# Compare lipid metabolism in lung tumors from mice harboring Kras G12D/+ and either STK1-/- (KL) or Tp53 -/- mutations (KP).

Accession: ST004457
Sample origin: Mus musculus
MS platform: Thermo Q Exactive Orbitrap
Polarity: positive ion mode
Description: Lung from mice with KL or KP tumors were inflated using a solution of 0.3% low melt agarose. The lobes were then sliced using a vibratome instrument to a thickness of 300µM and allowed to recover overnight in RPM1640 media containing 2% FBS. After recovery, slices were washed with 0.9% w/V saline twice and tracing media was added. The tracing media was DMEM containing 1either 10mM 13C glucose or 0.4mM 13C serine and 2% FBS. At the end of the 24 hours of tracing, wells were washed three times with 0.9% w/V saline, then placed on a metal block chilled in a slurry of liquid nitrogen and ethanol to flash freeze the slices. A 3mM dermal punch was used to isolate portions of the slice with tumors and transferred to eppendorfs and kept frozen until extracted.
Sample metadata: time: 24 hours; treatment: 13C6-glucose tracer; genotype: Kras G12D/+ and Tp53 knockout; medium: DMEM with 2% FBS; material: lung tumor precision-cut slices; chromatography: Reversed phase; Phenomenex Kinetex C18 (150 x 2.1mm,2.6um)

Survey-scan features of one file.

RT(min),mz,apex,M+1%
12.03,842.589,6.4e5,-
12.04,906.791,6.6e6,66
12.04,719.606,4.5e6,45
12.04,704.523,3.9e6,34
12.04,977.827,2.4e6,50
12.04,1474.123,2.3e6,79
12.04,736.528,1.5e6,-
12.04,1477.137,1.5e6,67
12.04,1498.121,1.3e6,89
12.04,866.798,1.2e6,-
12.04,739.544,1.0e6,-
12.04,1486.072,8.8e5,-
12.04,1291.862,8.3e5,-
12.04,1000.833,7.1e5,-
12.04,837.610,6.0e6,52
12.04,974.817,3.7e6,-
12.04,858.601,3.6e6,64
12.04,1432.112,2.0e6,63
12.04,902.030,2.0e6,73
12.04,601.519,1.9e6,51
12.04,908.770,1.7e6,-
12.04,1194.818,1.4e6,77
12.04,976.824,1.2e6,-
12.04,1630.979,1.0e6,98
12.04,829.000,9.9e5,92
12.04,949.725,9.8e5,-
12.04,776.559,9.8e5,-
12.04,890.526,9.1e5,-
12.05,947.779,4.1e6,31
12.05,970.786,3.5e6,-
12.05,994.786,2.2e6,-
12.05,657.235,2.0e6,37
12.05,952.824,1.3e6,-
12.05,805.577,1.3e6,-
12.06,820.584,5.0e6,62
12.06,797.588,4.8e6,-
12.06,754.537,2.5e6,-
12.06,776.599,1.8e6,-
12.06,823.594,1.8e6,62
12.06,780.590,1.5e6,-
